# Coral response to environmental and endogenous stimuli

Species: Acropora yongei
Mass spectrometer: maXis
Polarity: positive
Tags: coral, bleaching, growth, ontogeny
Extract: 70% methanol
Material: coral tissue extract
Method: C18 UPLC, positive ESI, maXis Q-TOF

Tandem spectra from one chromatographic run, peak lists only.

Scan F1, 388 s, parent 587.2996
strong (>30%): 585.166 529.871 405.301 401.264 385.207 379.165 373.301 361.234 359.047 346.018 261.107 175.144 169.126 155.112 140.144 135.115 133.096 104.110

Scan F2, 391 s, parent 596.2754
strong (>30%): 510.267 509.264 491.256 207.999
medium (5-30%): 492.255 429.282 412.269 411.294 397.180 390.312 389.309 380.239 365.061 221.164 164.086 149.099 121.101 106.048

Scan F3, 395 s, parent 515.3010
strong (>30%): 513.275 471.244 459.306 453.270 403.132 387.221 384.169 369.107 355.152 325.164 269.117 239.171 190.081 185.047 167.062 145.073 124.117 123.084

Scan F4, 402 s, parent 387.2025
strong (>30%): 324.326 299.127
medium (5-30%): 387.208 344.248 334.867 325.326 301.139 299.081 294.002 261.105 233.231 193.127 185.017 163.071 147.117 133.071 131.088 109.101

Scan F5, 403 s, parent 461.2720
strong (>30%): 333.170
medium (5-30%): 459.309 417.242 404.283 401.188 334.165 329.257 299.129 289.136 286.961 260.159 252.139 211.092 170.046 169.046 164.081 158.130 137.058

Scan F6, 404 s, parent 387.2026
strong (>30%): 324.327 299.125
medium (5-30%): 361.264 311.881 299.160 277.145 271.129 255.182 255.122 245.082 202.152 193.105 177.096 171.083 171.034 149.101 97.100 96.091

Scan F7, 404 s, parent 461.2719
strong (>30%): 333.166
medium (5-30%): 459.294 397.247 389.083 347.241 346.096 345.071 334.170 301.136 259.059 252.139 223.065 222.121 195.068 180.152 169.053 154.159 119.085

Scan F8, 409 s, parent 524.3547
strong (>30%): 184.074 104.107
medium (5-30%): 506.362 341.305 258.108 185.077 125.001
weak (<5%): 403.235 383.103 354.304 342.306 339.185 301.141 251.119 211.097 211.068 166.068 111.118

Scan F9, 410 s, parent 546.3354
strong (>30%): 488.283 487.280
medium (5-30%): 461.260 443.246 407.285 397.163 373.147 356.874 343.339 276.949 270.312 204.109 184.073 176.993 147.985 137.060 105.108 104.108

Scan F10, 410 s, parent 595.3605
strong (>30%): 593.000 545.216 525.295 473.293 422.248 385.304 377.886 351.209 324.908 315.196 294.948 294.132 293.136 288.926 281.104 255.124 247.183 208.001

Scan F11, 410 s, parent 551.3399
strong (>30%): 184.074
medium (5-30%): 461.290 399.225 397.187 391.276 390.178 366.308 347.901 289.142 281.175 275.154 269.094 248.229 239.164 147.086 141.104 120.093 98.990

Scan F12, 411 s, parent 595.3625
strong (>30%): 593.392 506.410 489.236 439.248 429.332 399.304 377.236 350.173 335.165 328.920 321.909 308.145 295.122 293.142 221.122 208.948 207.999 159.112

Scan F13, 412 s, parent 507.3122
strong (>30%): 505.363 505.292 487.305 486.322 381.214 377.843 357.660 331.256 291.900 241.070 239.127 229.103 224.103 216.088 193.119 179.152 138.059 117.014

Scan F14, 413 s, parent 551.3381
strong (>30%): 452.490 449.320 417.295 379.901 378.320 367.325 363.226 344.875 263.195 255.207 253.060 234.165 220.109 207.100 195.096 184.078 157.096 137.095

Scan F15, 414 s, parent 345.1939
strong (>30%): 219.101
medium (5-30%): 286.311 278.907 255.176 227.102 222.884 209.136 187.156 174.135 173.128 171.116 164.947 162.951 159.078 155.082 144.099 138.060 123.042

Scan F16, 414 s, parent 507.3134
strong (>30%): 449.236 447.302 384.875 381.195 374.024 371.158 339.174 333.245 321.250 294.931 277.059 249.181 237.110 195.099 184.073 181.979 158.965 103.034

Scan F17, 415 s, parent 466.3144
strong (>30%): 294.317
medium (5-30%): 464.301 448.321 392.291 313.331 312.327 295.319 155.011
weak (<5%): 463.304 314.329 304.996 296.323 207.112 198.051 155.045 153.054 142.025 98.984

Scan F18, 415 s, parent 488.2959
strong (>30%): 445.271 176.995
medium (5-30%): 471.306 447.271 446.272 439.199 427.258 379.250 365.298 195.005 194.974 177.996 163.079 145.997 120.966
weak (<5%): 432.284 412.225 179.000

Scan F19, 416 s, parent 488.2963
strong (>30%): 445.269 176.994
medium (5-30%): 446.274 427.255 365.305 195.003 158.980 145.998 120.967
weak (<5%): 447.278 428.263 366.308 295.323 294.318 220.042 177.997 136.930 118.920

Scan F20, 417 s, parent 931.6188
strong (>30%): 467.332 466.331
medium (5-30%): 612.208 610.232 571.265 488.310 478.238 468.332 448.321 423.280 396.161 392.258 384.196 363.295 312.323 295.304 186.082 155.010

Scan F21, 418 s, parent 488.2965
strong (>30%): 445.270 176.992
medium (5-30%): 462.847 447.283 446.276 428.260 427.257 387.835 365.909 365.303 195.005 146.001 120.964
weak (<5%): 471.338 368.968 295.338 223.101 204.041

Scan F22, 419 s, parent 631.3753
strong (>30%): 327.192
medium (5-30%): 511.322 479.238 445.300 416.250 399.185 398.863 369.186 333.251 329.201 328.197 280.904 203.101 181.083 174.063 169.043 162.066 149.098

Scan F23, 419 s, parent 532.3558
strong (>30%): 473.305 104.107
medium (5-30%): 529.825 474.304 471.264 466.816 445.267 436.845 384.835 321.099 315.182 307.154 294.296 272.171 229.085 164.084 146.980 143.090

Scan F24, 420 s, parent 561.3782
strong (>30%): 559.353 559.324 499.351 462.809 440.509 423.222 403.215 372.190 327.198 322.259 316.898 305.165 291.231 260.085 257.974 195.010 184.076 127.108

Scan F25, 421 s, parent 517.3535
strong (>30%): 515.810 502.322 461.339 460.304 404.855 403.275 359.141 341.167 334.874 321.207 319.227 302.913 291.095 248.070 236.176 173.122 160.973 125.099

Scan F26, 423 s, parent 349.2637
strong (>30%): 293.211 179.144 123.081
medium (5-30%): 307.225 294.218 275.203 193.162 180.151 163.115 150.107 145.104 137.097 135.127 135.083 124.085 121.102 109.120 109.064

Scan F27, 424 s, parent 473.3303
strong (>30%): 455.217 444.769 409.229 393.237 391.215 388.280 387.324 333.177 258.941 213.124 212.053 209.084 194.935 174.138 152.978 143.088 135.118 107.090

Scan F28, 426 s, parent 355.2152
strong (>30%): 276.238 227.144 215.160 209.136 185.137 174.129 173.134 165.074 157.093 148.097 143.091 134.095 133.103 131.087 119.087 118.078 109.105 105.075

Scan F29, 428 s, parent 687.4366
strong (>30%): 356.229 355.224
medium (5-30%): 625.377 575.429 573.150 544.399 543.782 537.941 480.869 438.840 376.267 357.248 354.203 353.211 351.224 280.158 262.923 133.091

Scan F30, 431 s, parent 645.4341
strong (>30%): 485.130 315.165 158.967 132.104 104.107
medium (5-30%): 449.877 297.243 291.078 271.938 252.149 235.133 226.947 193.086 184.084 178.106 149.023 123.049 104.128
